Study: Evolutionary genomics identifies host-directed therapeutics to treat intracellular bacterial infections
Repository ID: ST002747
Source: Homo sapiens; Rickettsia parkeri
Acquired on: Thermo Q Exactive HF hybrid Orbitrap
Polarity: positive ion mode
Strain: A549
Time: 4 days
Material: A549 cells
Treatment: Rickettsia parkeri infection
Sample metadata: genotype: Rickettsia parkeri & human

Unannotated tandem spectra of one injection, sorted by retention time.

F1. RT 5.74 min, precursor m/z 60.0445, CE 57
MZ: 60.0446; 60.0556; 60.0577; 60.0639
abundance: 923; 187; 225; 999

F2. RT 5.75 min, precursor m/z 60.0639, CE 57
MZ: 56.5657; 57.2643; 60.0639
abundance: 16; 17; 999

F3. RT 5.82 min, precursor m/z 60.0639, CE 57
MZ: 60.0446; 60.0558; 60.0578; 60.0639
abundance: 651; 244; 196; 999

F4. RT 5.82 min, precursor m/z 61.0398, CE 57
MZ: 61.0398
abundance: 999

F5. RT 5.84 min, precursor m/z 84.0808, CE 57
MZ: 56.0497; 84.0807
abundance: 544; 999

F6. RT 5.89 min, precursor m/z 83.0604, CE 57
MZ: 56.0496; 83.0604
abundance: 44; 999

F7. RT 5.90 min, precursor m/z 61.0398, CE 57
MZ: 52.9525; 54.0314; 57.3160; 57.3607; 59.5236; 61.0398
abundance: 25; 25; 23; 24; 27; 999

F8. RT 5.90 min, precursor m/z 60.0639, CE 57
MZ: 56.4673; 58.2069; 60.0639
abundance: 11; 11; 999

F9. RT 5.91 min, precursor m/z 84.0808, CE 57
MZ: 56.0497; 84.0807
abundance: 648; 999

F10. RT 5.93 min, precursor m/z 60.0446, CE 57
MZ: 59.9674; 60.0446; 60.0558; 60.0578; 60.0639
abundance: 11; 523; 313; 170; 999

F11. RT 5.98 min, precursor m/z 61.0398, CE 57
MZ: 50.5993; 54.5256; 56.3322; 61.0398
abundance: 22; 21; 35; 999

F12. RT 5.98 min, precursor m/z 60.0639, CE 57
MZ: 60.0446; 60.0558; 60.0577; 60.0639
abundance: 438; 362; 144; 999

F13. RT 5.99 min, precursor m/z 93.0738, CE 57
MZ: 51.0392; 53.7304
abundance: 969; 999

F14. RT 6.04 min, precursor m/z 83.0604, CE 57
MZ: 83.0604
abundance: 999

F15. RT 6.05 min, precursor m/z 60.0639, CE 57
MZ: 53.8256; 60.0639
abundance: 12; 999

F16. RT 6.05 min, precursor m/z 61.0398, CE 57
MZ: 61.0398; 61.0609
abundance: 999; 30

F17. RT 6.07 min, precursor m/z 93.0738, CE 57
MZ: 54.6544; 60.3028; 61.8315; 79.6911
abundance: 888; 999; 901; 956

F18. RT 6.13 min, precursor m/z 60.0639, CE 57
MZ: 60.0446; 60.0558; 60.0578; 60.0639
abundance: 362; 315; 151; 999

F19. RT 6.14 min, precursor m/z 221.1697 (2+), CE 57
MZ: 57.0701; 58.0653; 62.0603; 67.0545; 79.0543; 81.0699; 84.0807; 95.0857; 102.0913; 103.0948; 123.1167; 124.1203; 302.1962; 424.3060
abundance: 48; 111; 43; 92; 141; 662; 220; 94; 999; 36; 748; 54; 336; 88

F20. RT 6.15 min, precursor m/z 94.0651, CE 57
MZ: 86.1798; 94.0652
abundance: 45; 999

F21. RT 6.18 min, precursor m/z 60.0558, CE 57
MZ: 60.0558; 60.0637
abundance: 999; 147

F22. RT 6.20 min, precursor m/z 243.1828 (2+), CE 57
MZ: 58.0654; 62.0602; 67.0543; 79.0540; 81.0699; 84.0808; 95.0853; 102.0914; 103.0947; 123.1168; 128.1067; 243.1829; 302.1962; 424.3067
abundance: 60; 139; 38; 42; 234; 174; 30; 999; 30; 254; 39; 773; 238; 33

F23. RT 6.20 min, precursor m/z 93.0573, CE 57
MZ: 72.7410; 83.9513
abundance: 942; 999

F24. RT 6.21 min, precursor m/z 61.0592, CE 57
MZ: 51.9975; 61.0591
abundance: 9; 999

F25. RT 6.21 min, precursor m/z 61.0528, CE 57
MZ: 61.0399; 61.0529; 61.0591
abundance: 213; 996; 999

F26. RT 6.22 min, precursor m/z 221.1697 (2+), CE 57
MZ: 58.0653; 62.0602; 67.0544; 79.0543; 81.0699; 84.0808; 95.0854; 102.0914; 123.1168; 140.1436; 221.1698; 258.1698; 302.1963; 380.2807
abundance: 927; 171; 66; 78; 444; 221; 66; 772; 441; 57; 999; 455; 111; 87

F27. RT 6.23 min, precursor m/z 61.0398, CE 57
MZ: 61.0398; 61.0529; 61.0591
abundance: 146; 999; 968

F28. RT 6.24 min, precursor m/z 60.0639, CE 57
MZ: 60.0558
abundance: 999

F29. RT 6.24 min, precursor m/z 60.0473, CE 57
MZ: 60.0558
abundance: 999

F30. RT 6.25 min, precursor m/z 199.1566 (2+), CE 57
MZ: 58.0653; 59.0686; 69.0698; 74.0964; 79.0542; 81.0699; 84.0809; 95.0853; 123.1167; 124.1201; 140.1431; 199.1570; 258.1698; 259.1729
abundance: 999; 38; 34; 35; 43; 220; 69; 35; 235; 32; 33; 235; 271; 86

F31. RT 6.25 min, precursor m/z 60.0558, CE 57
MZ: 60.0558
abundance: 999

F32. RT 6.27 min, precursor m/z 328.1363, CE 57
MZ: 60.0557; 70.0651
abundance: 999; 39

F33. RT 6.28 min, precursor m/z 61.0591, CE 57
MZ: 61.0398; 61.0529; 61.0590
abundance: 128; 985; 999

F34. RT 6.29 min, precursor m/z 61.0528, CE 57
MZ: 61.0399; 61.0529; 61.0591
abundance: 192; 999; 934

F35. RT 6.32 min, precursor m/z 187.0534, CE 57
MZ: 181.2713; 187.0534
abundance: 79; 999

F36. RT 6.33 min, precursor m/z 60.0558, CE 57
MZ: 60.0558
abundance: 999

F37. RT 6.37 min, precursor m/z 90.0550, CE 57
MZ: 72.0808
abundance: 999

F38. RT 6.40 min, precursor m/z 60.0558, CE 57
MZ: 60.0446; 60.0557; 60.0638; 60.0810
abundance: 154; 999; 331; 47

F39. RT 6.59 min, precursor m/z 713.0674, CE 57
MZ: 83.9824; 89.0479; 134.8967; 177.0435; 179.0406; 283.0507; 285.0458; 287.0452; 337.2388; 338.0526; 340.0476; 506.8211; 543.4564; 619.4568
abundance: 198; 151; 141; 227; 332; 238; 999; 622; 151; 322; 291; 155; 173; 188

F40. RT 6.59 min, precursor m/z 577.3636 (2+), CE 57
MZ: 82.0652; 92.2998; 95.0488; 121.0282; 197.0460; 197.0924; 264.2686; 274.0922; 327.5676; 498.3271; 520.5062; 767.4227; 844.6130; 1101.0203
abundance: 288; 146; 136; 351; 185; 210; 999; 604; 139; 128; 411; 264; 246; 132

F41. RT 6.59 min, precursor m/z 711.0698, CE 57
MZ: 71.0369; 177.0431; 179.0411; 283.0516; 285.0471; 287.0440; 336.0530; 338.0498; 340.0472; 349.8852
abundance: 130; 273; 268; 739; 999; 265; 228; 518; 301; 128

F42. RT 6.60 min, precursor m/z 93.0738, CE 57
MZ: 70.8635
abundance: 999

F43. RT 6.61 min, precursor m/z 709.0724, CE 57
MZ: 51.0025; 89.1243; 174.1400; 177.0444; 179.0403; 192.1597; 221.7715; 237.9024; 283.0500; 285.0486; 336.0521; 338.0496; 492.5144
abundance: 123; 142; 148; 318; 158; 145; 194; 163; 999; 675; 481; 315; 157

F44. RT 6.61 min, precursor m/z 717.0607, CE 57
MZ: 83.9707; 183.2319; 196.7841; 206.1950; 285.0457; 287.0432; 289.0406; 340.0462; 342.0445; 492.2281; 553.6074
abundance: 217; 220; 231; 240; 673; 999; 652; 416; 555; 272; 225

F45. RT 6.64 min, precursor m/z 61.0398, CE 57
MZ: 52.8163; 56.7752; 61.0398
abundance: 60; 52; 999

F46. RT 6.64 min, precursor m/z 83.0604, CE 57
MZ: 78.4450; 83.0603
abundance: 58; 999

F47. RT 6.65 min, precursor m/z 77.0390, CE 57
MZ: 51.0232; 53.0387; 77.0385
abundance: 999; 265; 245

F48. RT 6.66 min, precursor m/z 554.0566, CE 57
MZ: 195.1345; 232.2890; 386.4408; 473.7381
abundance: 854; 999; 898; 889

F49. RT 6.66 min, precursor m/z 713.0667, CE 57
MZ: 71.0370; 88.0633; 177.0437; 179.0405; 232.0446; 283.0502; 285.0472; 287.0441; 289.0407; 336.0525; 338.0495; 340.0468; 342.0440; 393.0522
abundance: 103; 131; 235; 209; 82; 437; 999; 618; 82; 106; 437; 303; 66; 54

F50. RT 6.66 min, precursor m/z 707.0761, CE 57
MZ: 177.0434; 217.0923; 217.1116; 283.0502; 336.0527; 705.2617
abundance: 251; 335; 287; 999; 501; 201

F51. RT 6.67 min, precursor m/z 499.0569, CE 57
MZ: 137.8174; 259.1128; 281.6933; 432.9439; 438.3010; 494.1596
abundance: 762; 902; 817; 935; 999; 769

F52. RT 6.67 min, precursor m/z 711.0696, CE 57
MZ: 71.0370; 88.0637; 90.0606; 177.0430; 179.0410; 179.0560; 283.0500; 285.0467; 287.0445; 309.9500; 336.0549; 338.0503; 340.0489
abundance: 97; 133; 32; 247; 186; 35; 690; 999; 256; 38; 216; 539; 176

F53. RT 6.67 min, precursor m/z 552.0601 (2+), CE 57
MZ: 85.7389; 97.3809; 111.3560; 116.3758; 168.5693; 177.0434
abundance: 886; 898; 860; 841; 929; 999

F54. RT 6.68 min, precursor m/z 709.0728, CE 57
MZ: 71.0369; 88.0637; 131.8934; 177.0430; 179.0415; 246.1729; 283.0503; 285.0474; 285.0802; 336.0523; 338.0501; 550.9730; 599.2387; 606.7692
abundance: 63; 132; 65; 284; 105; 60; 999; 765; 97; 355; 371; 61; 65; 63

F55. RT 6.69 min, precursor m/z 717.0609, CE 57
MZ: 73.9531; 88.0955; 104.9103; 179.0409; 181.0371; 283.0486; 285.0471; 287.0436; 289.0419; 338.0513; 340.0486; 342.0446; 344.0417
abundance: 78; 83; 98; 322; 156; 85; 683; 999; 478; 208; 521; 413; 104

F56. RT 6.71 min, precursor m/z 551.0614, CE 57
MZ: 52.7529; 56.4705; 58.7081; 69.4804; 363.0895
abundance: 999; 859; 862; 988; 996

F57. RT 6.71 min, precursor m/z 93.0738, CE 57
MZ: 86.8426
abundance: 999

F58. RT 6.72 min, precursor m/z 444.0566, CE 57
MZ: 57.8515; 61.3856; 63.7477; 104.9149; 109.6620; 164.3871; 188.3719
abundance: 844; 838; 874; 811; 779; 999; 800

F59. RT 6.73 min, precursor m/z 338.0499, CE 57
MZ: 57.1895; 63.6323; 95.4400; 96.0800; 97.5066; 187.9613; 192.5777; 201.2290; 205.5161
abundance: 699; 894; 839; 771; 767; 917; 987; 999; 802

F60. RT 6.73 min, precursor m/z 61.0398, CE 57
MZ: 61.0398
abundance: 999

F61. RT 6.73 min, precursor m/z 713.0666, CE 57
MZ: 71.0372; 88.0636; 177.0434; 179.0405; 181.0376; 232.0437; 283.0497; 285.0469; 287.0439; 289.0418; 336.0522; 338.0500; 340.0475; 342.0422
abundance: 109; 112; 197; 236; 71; 58; 443; 999; 589; 46; 96; 446; 361; 63

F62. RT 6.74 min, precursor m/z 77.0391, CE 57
MZ: 51.0233; 65.8451; 69.4636
abundance: 999; 252; 295

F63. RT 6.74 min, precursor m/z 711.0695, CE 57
MZ: 71.0369; 88.0636; 177.0436; 179.0404; 230.0474; 232.0440; 283.0499; 285.0468; 287.0437; 336.0533; 338.0499; 340.0482; 385.2746; 391.0524
abundance: 67; 99; 225; 130; 34; 38; 715; 999; 254; 219; 476; 195; 41; 42

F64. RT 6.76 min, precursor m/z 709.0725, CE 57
MZ: 71.0368; 88.0633; 91.0939; 167.0619; 177.0439; 259.9395; 283.0497; 285.0464; 336.0533; 337.0520; 338.0499; 511.8810
abundance: 89; 170; 74; 61; 302; 67; 999; 682; 493; 71; 494; 63

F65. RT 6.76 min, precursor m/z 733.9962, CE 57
MZ: 91.9667; 93.9640; 108.9932; 110.9902; 199.9691; 216.8249; 303.9801; 305.9769; 307.9745; 356.9810; 358.9806; 360.9768; 701.2754
abundance: 977; 435; 697; 338; 271; 681; 355; 513; 571; 356; 999; 836; 176

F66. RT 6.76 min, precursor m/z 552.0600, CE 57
MZ: 88.0871; 110.1323; 150.9172; 179.0398; 193.7996; 440.7929
abundance: 613; 653; 762; 999; 659; 642

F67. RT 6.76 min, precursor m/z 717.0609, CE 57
MZ: 90.0608; 177.0422; 179.0409; 181.0373; 214.9603; 285.0462; 287.0434; 289.0400; 327.3128; 338.0495; 340.0476; 342.0430; 344.0384; 389.7463
abundance: 122; 114; 218; 175; 67; 667; 999; 532; 72; 249; 704; 474; 118; 79

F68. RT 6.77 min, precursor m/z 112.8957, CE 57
MZ: 50.3766; 52.3149; 61.2715; 112.8957
abundance: 162; 162; 150; 999

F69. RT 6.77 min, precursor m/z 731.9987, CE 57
MZ: 55.9899; 83.9809; 91.9665; 93.9632; 108.9929; 110.9902; 126.8563; 250.9778; 303.9782; 305.9761; 307.9739; 356.9833; 358.9790; 360.9760
abundance: 166; 107; 733; 114; 513; 129; 105; 108; 340; 688; 255; 462; 999; 342

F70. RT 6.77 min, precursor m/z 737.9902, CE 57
MZ: 91.9665; 93.9640; 108.9931; 110.9902; 111.8466; 201.9671; 215.0299; 305.9770; 307.9731; 309.9708; 358.9803; 360.9757; 362.9732; 364.9729
abundance: 478; 287; 424; 295; 157; 171; 174; 385; 581; 416; 391; 999; 629; 210

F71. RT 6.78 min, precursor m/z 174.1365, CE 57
MZ: 100.1133; 108.0857; 109.0919; 127.1245; 128.1310; 174.1363
abundance: 23; 118; 116; 138; 999; 52

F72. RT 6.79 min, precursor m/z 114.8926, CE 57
MZ: 66.4454; 67.5482; 87.1956; 93.5734; 114.8932
abundance: 147; 171; 162; 177; 999

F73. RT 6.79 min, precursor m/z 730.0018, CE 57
MZ: 55.9900; 91.9662; 108.9926; 197.9727; 303.9786; 305.9758; 356.9826; 358.9776; 702.8599
abundance: 168; 903; 457; 351; 966; 409; 999; 850; 199

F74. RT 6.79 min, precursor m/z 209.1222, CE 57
MZ: 83.9813; 94.0731; 104.9047; 121.0838; 122.0904; 130.0203; 145.0837; 147.0986; 148.0719; 149.0786; 150.0854; 190.0834; 191.0895; 192.0954
abundance: 104; 209; 108; 409; 327; 147; 145; 176; 119; 420; 447; 180; 921; 999

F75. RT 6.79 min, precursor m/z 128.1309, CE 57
MZ: 68.0625; 96.0856; 99.0746; 108.0857; 109.0919; 110.0983; 128.1310
abundance: 44; 63; 47; 222; 204; 45; 999

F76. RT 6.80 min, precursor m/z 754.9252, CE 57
MZ: 112.8957; 114.8933; 129.9224; 131.9193; 218.9027; 324.9086; 326.9069; 328.9023; 377.9106; 379.9091; 381.9065; 383.8985; 437.8259; 490.7849
abundance: 999; 396; 185; 79; 70; 85; 210; 135; 53; 343; 315; 60; 44; 51

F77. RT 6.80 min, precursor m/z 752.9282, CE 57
MZ: 72.0011; 112.8957; 114.8928; 129.9222; 218.9016; 315.0537; 324.9071; 326.9053; 377.9108; 379.9086; 381.9066; 426.9937; 545.4808; 609.8859
abundance: 36; 999; 275; 205; 80; 37; 75; 182; 142; 319; 122; 47; 42; 45

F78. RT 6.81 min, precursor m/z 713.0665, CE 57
MZ: 83.9806; 88.0637; 177.0436; 179.0406; 230.0458; 283.0499; 285.0468; 287.0443; 289.0403; 336.0091; 336.0540; 338.0498; 340.0470; 353.2198
abundance: 51; 148; 182; 188; 56; 412; 999; 539; 92; 53; 127; 397; 338; 58

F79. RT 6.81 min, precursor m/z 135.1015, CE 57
MZ: 61.2273; 65.2496; 103.7828; 111.5113; 118.4274; 126.3376
abundance: 912; 767; 759; 999; 909; 871

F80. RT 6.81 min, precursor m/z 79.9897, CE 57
MZ: 61.2567; 62.9582
abundance: 883; 999

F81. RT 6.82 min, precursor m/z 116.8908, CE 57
MZ: 61.7402; 67.4859; 70.7572; 111.3375; 116.8910
abundance: 318; 364; 292; 386; 999

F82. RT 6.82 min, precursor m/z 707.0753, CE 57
MZ: 63.9373; 121.9259; 246.0860; 257.9975; 283.0496; 336.0533; 370.1066; 394.4493
abundance: 187; 158; 168; 171; 999; 665; 160; 156

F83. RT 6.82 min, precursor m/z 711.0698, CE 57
MZ: 71.0370; 75.0281; 88.0637; 177.0435; 179.0405; 283.0498; 285.0468; 287.0435; 336.0530; 338.0496; 340.0471; 542.8880; 661.3629; 703.3965
abundance: 94; 55; 134; 188; 166; 774; 999; 184; 231; 398; 224; 54; 66; 62

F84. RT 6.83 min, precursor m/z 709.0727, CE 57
MZ: 71.0373; 88.0640; 96.8967; 177.0443; 205.1303; 283.0497; 285.0461; 336.0555; 338.0492; 371.8405; 510.0796
abundance: 171; 150; 126; 208; 118; 999; 563; 326; 333; 137; 137

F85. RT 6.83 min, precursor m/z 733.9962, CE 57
MZ: 55.9899; 91.9665; 93.9637; 108.9929; 110.9900; 197.9727; 199.9698; 303.9797; 305.9764; 307.9734; 356.9829; 358.9792; 360.9766; 362.9727
abundance: 185; 786; 243; 512; 177; 140; 177; 276; 737; 517; 263; 999; 916; 139

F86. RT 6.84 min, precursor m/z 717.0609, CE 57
MZ: 177.0442; 179.0407; 181.0358; 274.7369; 283.0510; 285.0464; 287.0430; 289.0410; 338.0491; 340.0471; 342.0424; 406.8253; 494.7021; 548.9643
abundance: 286; 350; 219; 191; 254; 810; 999; 619; 356; 624; 459; 190; 183; 186

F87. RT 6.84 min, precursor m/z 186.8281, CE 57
MZ: 55.2276; 56.6714; 109.0908; 112.8958; 123.4299; 169.3431
abundance: 60; 57; 61; 999; 53; 57

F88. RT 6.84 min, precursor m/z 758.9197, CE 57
MZ: 112.8956; 114.8931; 116.8908; 129.9220; 131.9196; 218.9012; 222.8974; 326.9062; 328.9023; 330.9002; 379.9071; 381.9081; 383.9033; 694.9286
abundance: 999; 848; 97; 159; 130; 87; 63; 206; 241; 156; 135; 359; 332; 80

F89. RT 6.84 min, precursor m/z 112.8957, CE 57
MZ: 52.0196; 84.6765; 112.8958
abundance: 43; 42; 999

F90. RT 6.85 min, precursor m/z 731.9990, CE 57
MZ: 55.9900; 91.9664; 93.9637; 108.9931; 110.9903; 197.9727; 199.9701; 252.9732; 303.9799; 305.9749; 307.9731; 356.9823; 358.9795; 360.9761
abundance: 127; 539; 86; 452; 87; 109; 92; 70; 420; 569; 151; 443; 999; 355

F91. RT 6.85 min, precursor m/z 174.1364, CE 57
MZ: 108.0856; 109.0919; 110.0982; 127.1248; 128.1310; 174.1367
abundance: 123; 133; 33; 148; 999; 72
